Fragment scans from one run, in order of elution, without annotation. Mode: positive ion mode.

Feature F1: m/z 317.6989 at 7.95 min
large, > 25 %: 303.6805; 306.1906; 306.6939; 315.1976; 315.6954
medium, 5–25 %: 81.0762; 149.1333; 151.1146; 157.0094; 186.0633; 188.0881; 210.1332; 221.1331; 222.8563; 229.1020; 232.1468; 238.1446; 241.1541; 247.1572; 256.1583; 294.6827; 295.1878; 297.1941; 304.1917; 305.6829; 315.1236; 316.1971; 317.6974

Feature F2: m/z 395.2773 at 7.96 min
large, > 25 %: 395.2766
medium, 5–25 %: 95.0859; 121.0993; 149.1362; 155.1071; 159.1186; 163.1429; 191.1007; 205.1078; 277.0688; 277.1204; 280.1273; 327.1963; 328.1261; 333.0933; 336.2901; 346.0602; 353.1801; 355.3029; 369.2190; 375.3300; 377.3106; 379.3064; 380.3065; 393.2535; 393.2944; 393.3497
small, ≤ 5 %: 161.1308

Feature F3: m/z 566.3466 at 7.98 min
large, > 25 %: 146.0615; 192.0666; 357.2787
medium, 5–25 %: 123.0452; 136.1185; 149.1012; 150.0448; 158.0789; 164.1089; 165.0941; 171.1198; 174.0545; 189.1238; 197.0719; 215.1758; 216.1409; 289.1776; 355.2141; 375.3270; 427.3301; 457.3629; 462.2422; 510.7677; 513.3100; 548.3277; 563.3619; 563.4235; 564.4212

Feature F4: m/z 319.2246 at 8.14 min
large, > 25 %: 319.2237
medium, 5–25 %: 109.1037; 119.0836; 306.1897; 317.2069
small, ≤ 5 %: 136.9299; 139.9889; 140.9861; 142.0800; 156.0723; 158.1115; 165.0414; 169.1309; 180.0496; 191.1260; 207.1212; 221.0686; 230.1350; 247.1891; 256.1479; 272.1755; 273.1797; 294.6916; 295.1804; 299.1660; 299.7021; 304.1910; 308.1881

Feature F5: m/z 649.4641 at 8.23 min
large, > 25 %: 649.4664
small, ≤ 5 %: 149.0910; 155.0115; 215.1381; 227.0742; 258.1553; 269.1924; 271.1669; 276.1089; 304.2353; 319.2160; 323.2043; 335.2180; 339.2274; 351.1627; 353.1421; 353.2045; 354.2581; 355.2690; 391.2042; 471.3466; 472.3288; 593.1785; 608.9432; 646.3527; 647.3395; 647.4398; 647.4864

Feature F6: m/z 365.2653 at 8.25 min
large, > 25 %: 363.2510; 363.3376; 365.2651
medium, 5–25 %: 83.0849; 121.0774; 123.0428; 149.0170; 149.0585; 149.1055; 156.1419; 157.0802; 159.0867; 163.0761; 205.0558; 223.1495; 248.1356; 259.2170; 271.0941; 296.1292; 308.2931; 339.2263; 345.2179; 345.2779; 345.3255; 346.2559; 347.2840; 360.2650; 363.2025

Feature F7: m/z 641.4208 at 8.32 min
large, > 25 %: 623.4052; 624.4153; 641.4274
medium, 5–25 %: 125.0586; 135.0821; 137.0618; 139.0739; 145.0604; 179.0707; 184.0670; 188.1544; 189.1267; 199.0414; 318.2887; 326.2694; 342.2213; 432.6939; 445.3602; 446.3570; 447.3669; 473.7919; 486.3511; 499.3219; 519.2393; 625.4199; 638.3627; 638.4350; 639.3978

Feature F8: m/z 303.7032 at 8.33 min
large, > 25 %: 292.1940; 292.6984
medium, 5–25 %: 88.0396; 94.0674; 95.0837; 98.0674; 121.0984; 147.1099; 162.0463; 168.1368; 178.0374; 190.1220; 193.1968; 211.2073; 212.2076; 233.1550; 243.1480; 246.9848; 251.1712; 260.1705; 268.1691; 272.1829; 281.1889; 285.2574; 286.2469; 293.1924; 301.6888; 301.7218

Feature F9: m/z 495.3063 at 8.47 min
large, > 25 %: 98.9848; 155.0098; 173.0213; 229.0477; 495.3005
medium, 5–25 %: 81.0693; 95.0837; 109.0993; 136.0696; 230.0490; 274.1770; 456.3207; 469.1812; 476.3005; 492.3853; 492.4390; 493.2208; 493.2982; 493.3321
small, ≤ 5 %: 99.0832; 156.0158; 195.0286; 247.0504; 341.2909; 449.2618; 452.5499; 458.3178; 475.2831

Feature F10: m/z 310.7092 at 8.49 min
large, > 25 %: 240.1632; 292.2637; 299.2025; 299.7052
medium, 5–25 %: 97.9909; 112.0751; 135.1163; 231.1590; 249.1716; 258.1753; 264.2685; 266.1548; 287.6935; 300.2045; 308.2090; 308.7094; 309.1285
small, ≤ 5 %: 97.0969; 110.0591; 137.1299; 162.8837; 175.1464; 189.1624; 288.1974; 290.1902; 293.2721; 296.7008; 301.2299

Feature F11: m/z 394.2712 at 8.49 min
large, > 25 %: 394.2675
medium, 5–25 %: 248.0926; 257.8474; 392.2526
small, ≤ 5 %: 81.0673; 85.0634; 105.0702; 119.0871; 122.0249; 123.1190; 125.1311; 147.1191; 150.0967; 171.1101; 173.1334; 175.0767; 177.1302; 186.0593; 206.1244; 218.1965; 230.0097; 233.1211; 243.2158; 251.0537; 257.1898; 285.0726; 285.2259; 322.2668

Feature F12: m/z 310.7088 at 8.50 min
large, > 25 %: 292.2627; 299.2021; 299.7037
medium, 5–25 %: 121.0994; 148.1227; 149.1333; 166.9996; 201.1691; 211.1418; 222.1528; 231.1618; 239.1412; 240.1648; 249.1705; 258.1733; 290.1933; 293.2648; 296.6972; 300.1977; 308.2060; 308.7065
small, ≤ 5 %: 134.0123; 203.1790; 215.1716; 219.9469; 227.1792; 233.1600; 239.2049

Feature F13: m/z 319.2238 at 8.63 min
large, > 25 %: 319.2232
medium, 5–25 %: 82.0750; 101.0470; 113.9611; 114.9698; 122.1110; 125.1344; 137.0917; 141.9816; 161.0437; 165.0945; 179.1432; 215.0227; 225.2215; 240.1649; 267.1634; 294.1111; 309.1956; 309.8983
small, ≤ 5 %: 111.1160; 118.9676; 136.9303; 154.9884; 157.1049; 191.1806; 234.2010; 265.0938; 268.2606

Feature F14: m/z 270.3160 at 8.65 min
large, > 25 %: 270.3171
medium, 5–25 %: 85.1076; 93.0716; 106.9151; 107.0872; 111.0427; 135.0788; 168.1222; 169.0740; 177.1661; 211.0969; 215.1803; 228.1177; 229.0406; 243.1551; 245.0666; 246.1371; 251.9803; 253.2458; 258.1509
small, ≤ 5 %: 147.1162

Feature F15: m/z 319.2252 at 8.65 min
large, > 25 %: 319.2265
medium, 5–25 %: 85.1001; 97.1015; 134.0986; 154.9928; 174.1024; 175.0502; 177.0232; 198.1025; 202.1565; 225.2218; 233.1745; 234.1967; 247.1427; 249.1115; 258.1553; 258.1988; 279.0676; 294.6842; 297.6764; 299.1626; 300.2701; 306.1953; 306.7109; 309.1940; 309.6926; 316.1758; 317.1497

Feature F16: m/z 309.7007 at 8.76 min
large, > 25 %: 239.1554; 248.1642; 298.1931; 298.6956; 307.1975; 307.7027
medium, 5–25 %: 81.0668; 97.9893; 119.0865; 149.1351; 161.1337; 175.1483; 219.1768; 224.1363; 230.1488; 231.1563; 233.1536; 235.0220; 240.1607; 242.1670; 251.1669; 257.1683; 286.6869; 287.1849; 295.6936; 296.1942; 299.1970; 309.6995

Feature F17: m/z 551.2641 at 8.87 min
large, > 25 %: 551.2635
medium, 5–25 %: 177.0559; 407.2188; 423.2455; 435.2210; 523.2708; 524.2721; 549.3282
small, ≤ 5 %: 121.1146; 184.0767; 359.1594; 393.2062; 408.2354; 422.2420; 436.2151; 437.2241; 448.1821; 449.2313; 451.2422; 463.2090; 495.2827; 496.2737; 497.2756; 508.2395; 525.2757; 531.3202; 536.2420; 538.3100

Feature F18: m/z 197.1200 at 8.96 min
large, > 25 %: 95.0848; 131.0023; 149.0109; 167.0224
medium, 5–25 %: 81.0671; 91.0522; 97.0639; 109.1045; 137.1307; 149.1298; 153.1340; 168.0248; 175.1504; 197.1208
small, ≤ 5 %: 97.0995; 98.9750; 100.0848; 107.0879; 110.0797; 112.9900; 121.0982; 132.9762; 153.0071; 161.1308; 163.1477; 190.0354

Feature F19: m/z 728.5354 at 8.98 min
large, > 25 %: 374.2582; 374.7600; 377.2655; 551.3960; 551.8985
medium, 5–25 %: 131.0025; 243.1427; 337.2039; 375.2599; 378.2695; 552.3983
small, ≤ 5 %: 123.1157; 149.0120; 197.1207; 206.1238; 263.2386; 319.1949; 375.7594; 552.9030

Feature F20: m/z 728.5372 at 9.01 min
large, > 25 %: 374.2583; 374.7603; 377.2659; 551.3970; 551.8988
medium, 5–25 %: 131.0011; 149.0126; 206.1249; 243.1455; 319.1940; 337.2048; 375.2607; 552.4015
small, ≤ 5 %: 167.0224; 197.1208; 215.1248; 223.0493; 263.2368; 337.2703; 338.2080; 355.2177; 375.7640; 376.2545; 377.2135; 378.2699; 552.9092

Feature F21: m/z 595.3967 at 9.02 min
large, > 25 %: 374.2626; 595.3922
medium, 5–25 %: 97.0253; 123.0464; 136.0422; 197.1198; 243.1483; 374.7595; 385.3338; 403.3559; 414.7900; 419.3504; 469.3018; 593.3870
small, ≤ 5 %: 124.0779; 135.1139; 136.9316; 240.1542; 296.1765; 313.2888; 353.2267; 374.2186; 416.2554; 429.7035; 458.2717; 578.3747; 592.2682; 593.2554

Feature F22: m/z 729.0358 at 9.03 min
large, > 25 %: 374.2594; 374.7595; 377.2668; 551.3956; 551.8998
medium, 5–25 %: 131.0005; 149.0104; 243.1451; 319.1967; 337.2055; 375.2600; 375.7641; 378.2695; 552.3968
small, ≤ 5 %: 132.1017; 197.1166; 223.0502; 263.2339; 264.2411; 327.2721; 338.2082; 374.1546; 394.2259; 552.8911; 553.3900; 553.8814; 725.4547

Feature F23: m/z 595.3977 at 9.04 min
large, > 25 %: 374.2574; 595.3970
medium, 5–25 %: 91.0579; 97.0256; 121.0985; 123.0415; 124.0778; 141.0196; 144.0824; 201.1724; 243.1424; 263.2385; 265.1423; 325.2592; 337.2888; 339.2336; 374.7169; 374.7727; 375.7765; 413.3283; 414.2890; 419.3474; 419.3908; 421.3669; 576.4053; 592.3821; 593.2770; 593.3691

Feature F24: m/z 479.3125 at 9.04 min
large, > 25 %: 479.3149
medium, 5–25 %: 155.0137; 308.3321; 327.1956; 439.3536; 459.3464; 477.3214
small, ≤ 5 %: 113.1349; 117.1361; 149.1325; 151.0974; 161.1267; 162.1384; 165.0906; 193.1594; 195.0797; 197.0889; 201.0761; 219.1725; 243.1307; 260.1544; 273.2209; 382.3192; 425.3477; 434.3314; 440.3557; 443.3462; 477.2436

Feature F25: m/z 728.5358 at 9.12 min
large, > 25 %: 374.2585; 374.7592; 377.2673; 551.3973; 551.8983
medium, 5–25 %: 197.1210; 243.1449; 319.1939; 337.2045; 338.2067; 375.2593; 378.2695; 552.4011
small, ≤ 5 %: 130.9995; 149.0134; 206.1249; 263.2347; 355.2141; 376.2501; 552.9039

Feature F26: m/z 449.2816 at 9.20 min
large, > 25 %: 177.0561; 431.2690; 449.2812
medium, 5–25 %: 96.0857; 121.1031; 137.0572; 145.0297; 151.0729; 153.0634; 174.0919; 183.0416; 188.1062; 191.1035; 202.1244; 215.1334; 216.1379; 217.1507; 229.1479; 282.1677; 351.2633; 388.3133; 401.2205; 402.2251; 403.2425; 411.3632; 432.2678; 447.3060; 447.3647

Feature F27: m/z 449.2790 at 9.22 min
large, > 25 %: 177.0541; 401.2260; 431.2640; 447.3605; 449.2838
medium, 5–25 %: 97.0973; 121.0607; 146.0255; 149.0955; 151.0723; 162.0341; 188.1048; 189.1130; 217.1408; 223.0509; 223.1718; 242.1149; 257.0950; 359.1805; 361.1944; 379.2872; 403.2498; 416.2370; 427.7911; 430.4608; 432.3438; 433.2801; 447.4042

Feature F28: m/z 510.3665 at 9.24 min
large, > 25 %: 142.0264; 203.1780; 215.1808; 341.3050; 365.3141; 366.3256; 369.3435; 370.3508; 374.2618
medium, 5–25 %: 133.1009; 143.0314; 145.0325; 147.1224; 149.1348; 191.0846; 201.1608; 206.1270; 206.1929; 255.2106; 327.2052; 332.1642; 337.2081; 405.3514; 492.3378; 493.3229; 507.2841; 507.3537; 508.2720

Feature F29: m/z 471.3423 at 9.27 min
large, > 25 %: 471.3435
medium, 5–25 %: 344.1807; 469.2677; 469.3636
small, ≤ 5 %: 164.0468; 176.0889; 177.1130; 178.0859; 234.1757; 237.1826; 242.1205; 248.1482; 298.1596; 299.2362; 305.2328; 311.1932; 321.2756; 322.2084; 324.2108; 345.1925; 348.2581; 365.3036; 396.2502; 419.3080; 432.0938; 468.3443; 469.3247; 469.4058

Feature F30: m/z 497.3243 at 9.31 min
large, > 25 %: 155.0105; 173.0195; 229.0456; 497.3277
medium, 5–25 %: 97.1018; 98.9835; 121.0995; 131.0831; 147.0821; 188.0443; 230.0490; 237.7362; 249.2530; 251.2574; 289.1931; 293.2084; 325.3134; 351.1682; 357.2061; 402.2400; 408.3906; 423.2912; 430.1889; 480.3801; 495.2435; 495.3084; 495.3391
small, ≤ 5 %: 140.0647

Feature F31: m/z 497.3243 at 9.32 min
large, > 25 %: 155.0096; 229.0492; 497.3187
medium, 5–25 %: 98.9837; 111.1139; 139.1463; 173.0225; 211.1118; 325.3104; 390.3515; 423.2836; 477.2865; 495.3004; 495.3505
small, ≤ 5 %: 95.0585; 157.0143; 159.1144; 167.1514; 189.0562; 203.1128; 216.0325; 252.1092; 257.1986; 307.2952; 355.2086; 395.2193; 403.2221; 488.2778

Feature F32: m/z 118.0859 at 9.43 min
large, > 25 %: 118.0847
medium, 5–25 %: 98.9610

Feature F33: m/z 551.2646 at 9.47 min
large, > 25 %: 551.2640
medium, 5–25 %: 421.2009; 435.2186; 441.3676; 463.2109; 523.2714; 524.2703; 549.2477
small, ≤ 5 %: 131.0710; 389.2345; 407.2183; 409.2400; 422.2080; 422.2478; 423.2594; 436.2265; 447.2233; 449.1929; 449.2341; 451.2471; 464.2095; 479.2067; 495.2489; 495.2747; 496.2781; 522.2535; 536.9949; 549.3828

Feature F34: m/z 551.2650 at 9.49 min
large, > 25 %: 551.2643
medium, 5–25 %: 184.0738; 435.2201; 523.2714; 524.2893; 548.3797; 549.2481; 549.3651
small, ≤ 5 %: 131.0741; 173.0227; 175.1417; 277.3257; 353.2033; 393.2043; 407.2225; 422.1988; 436.2234; 450.2326; 451.2408; 480.2582; 495.2642; 496.2761; 509.3326; 522.2418; 523.1671; 532.9366; 534.3879; 549.3074

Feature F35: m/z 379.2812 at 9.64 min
large, > 25 %: 376.7743; 377.2744; 379.2849
medium, 5–25 %: 83.0851; 112.0272; 123.0813; 136.1209; 179.0923; 185.0606; 200.1480; 207.1030; 216.0602; 244.1454; 299.1563; 340.2206; 349.0622; 362.2671; 377.3249
small, ≤ 5 %: 93.0687; 118.0840; 155.0116; 219.2058; 241.1778; 334.8023; 341.2318; 359.1794; 360.2955; 369.2007

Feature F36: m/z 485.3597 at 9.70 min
large, > 25 %: 485.3600
medium, 5–25 %: 321.2808; 482.3699; 483.3425; 483.3788
small, ≤ 5 %: 129.0920; 158.0594; 165.0870; 189.1648; 221.0885; 239.1658; 244.1024; 279.1041; 301.2694; 335.2498; 358.1952; 382.2697; 387.3283; 387.3600; 432.3094; 441.2726; 447.3371; 449.2686; 467.3418; 469.3258; 480.1652; 482.4085; 482.8078

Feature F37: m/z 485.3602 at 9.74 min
large, > 25 %: 485.3593
medium, 5–25 %: 449.2824; 482.3675; 483.3771
small, ≤ 5 %: 98.9869; 130.0669; 165.0902; 188.1114; 193.0442; 197.0789; 215.0714; 235.1245; 236.2151; 252.0769; 254.1510; 321.1204; 321.2401; 321.2759; 324.2271; 357.2212; 423.3036; 441.2386; 449.2316; 463.8141; 467.3471; 471.2997; 482.4189; 483.2675

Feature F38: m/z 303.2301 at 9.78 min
large, > 25 %: 91.0516; 95.0846; 97.0631; 101.0602; 117.0790; 119.0867; 121.1031; 123.1206; 124.0434; 133.0962; 134.1024; 135.1156; 149.0265; 151.1184; 203.1415; 211.1953; 222.1512; 225.1390; 231.2082; 250.1622; 259.2527; 269.2246; 283.2830; 284.2653; 287.2452; 291.1921; 296.7317; 301.1412

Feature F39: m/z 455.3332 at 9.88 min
large, > 25 %: 455.3348
medium, 5–25 %: 109.0975; 119.0838; 165.0892; 203.1849; 409.3476; 411.3243; 411.3604; 441.3315; 453.3024
small, ≤ 5 %: 105.0724; 111.0813; 130.9997; 163.1136; 164.1513; 167.1312; 177.0919; 203.1271; 217.1737; 219.1381; 240.1386; 300.2408; 303.2702; 319.2782; 335.1521; 340.2304; 410.2249; 411.2951

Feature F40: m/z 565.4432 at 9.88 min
large, > 25 %: 565.4428
medium, 5–25 %: 145.0872; 184.0737; 293.2095; 562.4874; 563.3184; 563.3878
small, ≤ 5 %: 104.1075; 123.1192; 155.0140; 170.1531; 203.1225; 205.1598; 229.0479; 255.1557; 281.0828; 295.2173; 296.1643; 334.2348; 383.3569; 417.2549; 423.3533; 470.9786; 545.3802; 547.3445; 550.4561; 563.4261; 563.4690

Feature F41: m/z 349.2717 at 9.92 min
large, > 25 %: 349.2705
medium, 5–25 %: 89.0630; 111.1221; 134.1009; 260.0913; 290.1497; 323.6833; 338.2038; 347.2548; 347.3024
small, ≤ 5 %: 139.1505; 151.0777; 167.0377; 173.1314; 205.0778; 249.2326; 330.2282; 343.2807; 347.0512; 347.1971

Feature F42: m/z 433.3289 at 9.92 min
large, > 25 %: 137.0596; 149.0958; 177.0916; 191.1033; 218.1559; 415.3208; 431.3230
medium, 5–25 %: 81.0658; 119.0861; 120.0817; 155.0087; 163.0754; 165.0953; 175.1082; 178.0974; 189.1255; 192.1059; 205.1200; 215.1801; 223.2110; 297.6892; 329.2546; 363.2305; 411.8068; 413.3738; 416.3142; 417.4265; 431.3640

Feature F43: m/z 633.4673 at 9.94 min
large, > 25 %: 216.0653; 633.4688
medium, 5–25 %: 198.0538; 631.4205; 631.4553
small, ≤ 5 %: 145.1126; 165.0894; 170.7870; 173.0183; 191.1802; 204.1406; 217.0679; 218.0661; 279.2343; 319.2276; 353.2248; 396.2820; 419.2974; 419.7976; 463.2691; 469.4244; 489.2305; 494.3956; 503.0435; 517.3890; 533.2970; 614.5328; 631.3243

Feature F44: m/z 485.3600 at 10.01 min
large, > 25 %: 483.3788; 485.3590
small, ≤ 5 %: 99.0854; 123.1188; 134.0960; 159.1006; 173.1136; 177.0902; 183.0462; 201.1671; 204.0950; 245.2224; 321.2634; 335.1290; 347.2653; 370.3015; 406.3274; 408.3897; 418.4051; 453.3751; 454.3714; 467.3784; 471.3698; 473.3339; 482.3012; 482.3695; 482.4308; 483.2163

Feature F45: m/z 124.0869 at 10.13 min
large, > 25 %: 124.0885
medium, 5–25 %: 91.9634
small, ≤ 5 %: 83.0572

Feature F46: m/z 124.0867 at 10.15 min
large, > 25 %: 124.0369; 124.0862
medium, 5–25 %: 123.0874; 123.9627

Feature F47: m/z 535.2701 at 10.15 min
large, > 25 %: 535.2694
medium, 5–25 %: 461.2339; 476.2563
small, ≤ 5 %: 142.0231; 184.0748; 220.0073; 397.3694; 403.1982; 417.2155; 418.2179; 433.2374; 434.2382; 446.2108; 447.2205; 447.2480; 448.2592; 462.2344; 463.2465; 463.2784; 477.2176; 477.2634; 506.2301; 507.2379; 507.2848; 520.2524; 521.2496; 533.3040; 533.3679

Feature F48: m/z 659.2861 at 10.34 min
large, > 25 %: 311.2947; 659.2874
medium, 5–25 %: 135.1153; 247.2425; 265.2540; 312.2960; 656.4747; 657.4688
small, ≤ 5 %: 149.1365; 656.3885

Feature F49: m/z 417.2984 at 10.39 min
large, > 25 %: 417.2970
medium, 5–25 %: 137.0592; 163.0739; 177.0897; 191.1076; 291.1552; 399.2856; 400.2908; 401.3430; 403.3604
small, ≤ 5 %: 79.0308; 90.0534; 123.0473; 147.0427; 149.0993; 150.0969; 165.1579; 172.9103; 178.1002; 189.1237; 219.0969; 235.1007; 289.1635; 345.2011; 347.2175; 382.9674; 402.3114; 415.3516

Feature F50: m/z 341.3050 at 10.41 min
large, > 25 %: 341.3007
medium, 5–25 %: 79.0510; 81.0737; 95.0502; 95.0877; 109.1053; 123.1183; 132.9947; 137.1308; 145.0948; 157.1147; 177.1594; 181.1558; 221.2314; 224.9861; 244.0996; 264.2477; 282.2848; 286.0224; 339.2500; 339.2784; 339.3137
small, ≤ 5 %: 85.1017; 97.0988; 137.0991; 164.1534; 249.2559; 285.2770

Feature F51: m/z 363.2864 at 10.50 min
large, > 25 %: 363.2824
medium, 5–25 %: 85.0641; 105.0709; 149.0213; 150.0310; 171.0308; 204.0627; 251.0469; 296.7139; 306.1173; 339.2225; 343.3112; 358.2300; 361.2418; 361.3044
small, ≤ 5 %: 127.1609; 186.0724; 326.2240

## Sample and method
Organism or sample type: Mus musculus
MS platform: maXis
Run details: material: feces; treatment: normal chow diet; antibiotics: none; method: reverse phase C18, ESI positive, maXis Impact HD; extract: ethanol-water (9:1); time: 4 months; strain: FVB; health: no IgA
Dataset: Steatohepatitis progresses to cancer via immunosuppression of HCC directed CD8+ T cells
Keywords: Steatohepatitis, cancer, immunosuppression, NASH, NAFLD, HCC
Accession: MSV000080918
